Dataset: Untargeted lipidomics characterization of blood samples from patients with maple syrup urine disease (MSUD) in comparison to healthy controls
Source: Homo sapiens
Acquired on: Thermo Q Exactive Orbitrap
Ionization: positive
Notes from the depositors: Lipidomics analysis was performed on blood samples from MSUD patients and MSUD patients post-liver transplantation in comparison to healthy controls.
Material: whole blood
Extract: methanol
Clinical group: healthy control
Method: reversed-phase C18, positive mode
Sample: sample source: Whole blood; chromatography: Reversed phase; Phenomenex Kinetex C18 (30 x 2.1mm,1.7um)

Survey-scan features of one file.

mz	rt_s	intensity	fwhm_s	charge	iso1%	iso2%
467.1827	40	3.3e4	7	-	-	-
262.2528	40	2.2e4	10	-	-	-
303.2316	41	2.2e4	12	-	-	-
494.2875	41	1.7e4	7	-	-	-
274.0130	41	1.1e4	8	-	-	-
223.0636	42	1.8e5	8	-	-	-
414.3365	42	7.7e4	5	-	-	-
283.1212	42	4.4e4	8	-	-	-
264.0903	42	2.8e4	7	-	-	-
224.0629	42	2.4e4	7	-	-	-
364.2693	42	1.2e4	18	-	-	-
413.2661	42	1.1e4	23	-	-	-
183.0979	44	3.7e4	64	-	-	-
150.0915	44	1.0e4	8	-	-	-
379.2842	44	9.0e3	5	-	-	-
166.0516	45	4.9e4	57	-	-	-
184.0455	45	1.8e4	55	-	-	-
183.1382	45	1.3e4	29	-	-	-
229.0472	45	1.3e4	10	-	-	-
833.2407	45	9.9e3	5	-	-	-
280.2352	45	9.3e3	7	-	-	-
202.0925	46	7.0e4	78	-	-	-
297.2425	46	6.1e4	13	1	24	-
396.3110	46	4.9e4	7	-	-	-
335.1983	46	1.9e4	9	-	-	-
571.2867	46	1.8e4	8	-	-	-
216.1597	46	9.5e3	20	-	-	-
736.1361	48	2.2e4	16	1	46	-
373.1213	48	2.0e4	6	-	-	-
158.1177	48	1.6e4	40	-	-	-
627.6686	48	1.4e4	12	-	-	-
183.0615	49	4.8e4	60	-	-	-
484.2546	49	4.1e4	6	-	-	-
361.2738	49	3.0e4	5	-	-	-
243.1187	49	2.4e4	51	-	-	-
298.1873	49	2.3e4	46	-	-	-
389.0951	49	2.0e4	5	-	-	-
151.0868	49	9.3e3	7	-	-	-
614.1822	50	1.9e5	18	1	36	-
657.2034	50	1.5e5	17	1	42	12
714.1540	50	1.4e5	17	1	41	13
698.1801	50	9.9e4	22	1	44	-
244.1031	50	7.0e4	69	-	-	-
570.2828	50	4.8e4	9	-	-	-
563.2658	50	3.3e4	5	-	-	-
1249.3580	50	1.9e4	12	1	98	-
752.1093	50	1.7e4	10	-	-	-
274.1711	50	1.2e4	16	-	-	-
169.1224	50	1.1e4	22	-	-	-
545.1832	50	1.0e4	7	-	-	-
142.0714	50	9.6e3	21	-	-	-
712.1581	50	9.0e3	5	-	-	-
184.1891	50	8.5e3	8	-	-	-
304.2999	52	4.8e4	9	-	-	-
1231.3472	52	4.6e4	16	1	101	55
675.2431	52	2.8e4	14	-	-	-
524.2542	52	1.8e4	8	-	-	-
763.3028	52	1.4e4	25	-	-	-
351.0130	52	1.2e4	25	-	-	-
621.3036	53	6.1e4	5	-	-	-
603.2933	53	4.7e4	5	-	-	-
638.3302	53	3.6e4	8	-	-	-
616.2189	53	9.6e3	9	-	-	-
597.3035	54	5.1e4	9	-	-	-
572.2989	54	4.1e4	9	-	-	-
446.3266	54	3.3e4	5	-	-	-
451.1647	54	2.4e4	7	-	-	-
758.5697	54	1.1e4	23	-	-	-
200.1134	54	1.1e4	20	-	-	-
633.1783	54	1.1e4	20	-	-	-
182.0664	55	1.4e4	33	-	-	-
221.1538	57	1.5e4	8	-	-	-
139.1119	57	1.1e4	18	-	-	-
459.2508	58	1.8e4	5	-	-	-
542.3246	59	2.1e5	5	1	33	-
264.2687	59	2.0e5	7	1	21	-
402.2383	59	7.7e4	7	-	-	-
362.2455	59	6.6e4	7	-	-	-
506.2650	59	6.2e4	8	-	-	-
418.2119	59	4.8e4	7	-	-	-
254.2480	59	3.0e4	8	-	-	-
263.2370	59	1.9e4	44	-	-	-
222.0551	59	1.7e4	44	-	-	-
310.2225	59	1.2e4	18	-	-	-
201.0975	59	1.2e4	12	-	-	-
258.1703	59	1.2e4	13	-	-	-
347.2432	59	1.1e4	22	-	-	-
274.2014	59	8.8e3	7	-	-	-
906.2582	59	8.8e3	9	-	-	-
1054.2965	59	8.6e3	9	-	-	-
518.3246	61	2.3e5	7	1	29	7
478.3215	61	5.4e4	5	-	-	-
245.1413	61	5.2e4	115	-	-	-
315.1227	61	1.3e4	22	-	-	-
173.1286	61	1.1e4	30	-	-	-
344.2799	62	5.2e4	7	-	-	-
309.2425	62	4.6e4	7	-	-	-
349.2360	62	1.7e4	9	-	-	-
476.2777	63	7.0e4	8	1	22	-
500.2774	63	6.8e4	5	1	29	-
